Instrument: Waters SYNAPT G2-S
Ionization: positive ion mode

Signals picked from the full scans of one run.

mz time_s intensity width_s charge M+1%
281.247 592 1.1e3 20 - -
732.402 592 9.3e2 5 2 89
205.195 592 8.4e2 19 - -
393.317 592 7.7e2 21 - -
770.390 592 6.8e2 5 - -
247.241 592 6.8e2 21 - -
149.132 592 5.7e2 36 - -
680.409 592 5.4e2 5 - -
357.238 592 4.2e2 6 - -
707.911 593 2.7e3 6 2 88
715.899 593 2.0e3 6 2 80
705.436 593 2.0e3 6 2 72
693.886 593 1.8e3 5 2 100
737.913 593 1.8e3 5 2 83
718.377 593 1.7e3 6 2 78
740.390 593 1.6e3 6 2 87
710.388 593 1.5e3 7 2 62
726.364 593 1.0e3 4 2 63
291.231 593 9.6e2 9 - -
702.534 593 6.5e2 16 - -
247.206 593 6.4e2 9 - -
697.429 593 6.0e2 10 - -
723.461 593 5.3e2 13 - -
622.878 593 4.2e2 5 2 89
109.101 593 3.9e2 9 - -
399.849 593 3.6e2 22 - -
685.898 594 2.3e3 7 2 94
663.886 594 2.3e3 5 2 83
661.408 594 2.2e3 4 2 64
674.351 594 1.9e3 5 1 32
696.363 594 1.9e3 5 2 69
683.923 594 1.5e3 5 - -
574.428 594 1.2e3 4 - -
688.376 594 1.1e3 5 2 108
704.351 594 9.0e2 4 2 81
225.221 594 8.9e2 5 - -
315.179 594 7.4e2 4 - -
699.906 594 5.6e2 4 - -
396.204 594 5.0e2 15 - -
723.465 594 4.9e2 11 - -
675.918 594 4.2e2 9 - -
175.148 594 3.8e2 21 - -
388.139 594 3.6e2 26 - -
441.320 595 3.2e3 5 1 30
458.347 595 2.7e3 4 - -
435.249 595 2.5e3 5 - -
641.872 595 2.2e3 4 2 71
671.873 595 1.7e3 6 2 95
331.224 595 1.7e3 5 - -
649.861 595 1.4e3 5 2 68
658.509 595 1.4e3 15 1 34
652.336 595 1.4e3 5 2 66
666.363 595 1.3e3 6 2 68
663.463 595 1.1e3 16 1 54
530.402 595 1.1e3 4 - -
639.897 595 1.0e3 4 - -
486.377 595 9.9e2 5 - -
644.348 595 9.7e2 5 - -
682.339 595 7.9e2 5 2 95
622.335 595 7.7e2 4 - -
385.197 595 6.8e2 5 - -
611.845 595 4.5e2 24 - -
231.173 595 4.0e2 14 - -
142.966 595 3.9e2 11 - -
391.224 596 1.8e3 5 - -
619.857 596 1.3e3 5 2 95
221.154 596 1.3e3 5 - -
397.293 596 1.2e3 4 - -
679.438 596 1.0e3 16 - -
630.325 596 9.9e2 5 2 78
617.383 596 9.3e2 5 2 100
550.430 596 9.1e2 19 - -
627.848 596 8.6e2 5 2 110
606.336 596 6.9e2 4 - -
223.205 596 5.2e2 13 - -
273.221 596 4.3e2 13 - -
591.358 596 4.0e2 12 - -
635.412 598 1.8e3 10 1 38
597.846 598 9.0e2 4 2 94
608.311 598 6.8e2 4 - -
685.882 598 6.4e2 23 - -
481.182 598 6.2e2 74 - -
631.390 598 5.5e2 16 - -
634.365 598 4.0e2 22 - -
619.437 599 3.2e3 7 1 36
614.482 599 3.0e3 7 1 34
191.179 599 1.4e3 6 - -
209.189 599 1.3e3 7 - -
282.278 599 4.6e2 12 - -
343.131 599 3.7e2 9 - -
338.341 599 3.3e2 9 - -
575.411 600 2.9e3 12 1 30
570.456 600 2.9e3 14 1 34
591.386 600 2.0e3 14 1 36
253.252 600 7.0e2 15 - -
269.247 600 5.4e2 10 - -
242.885 600 3.6e2 9 - -
897.724 601 7.9e2 10 - -
455.346 601 6.3e2 24 - -
553.429 601 5.2e2 14 - -
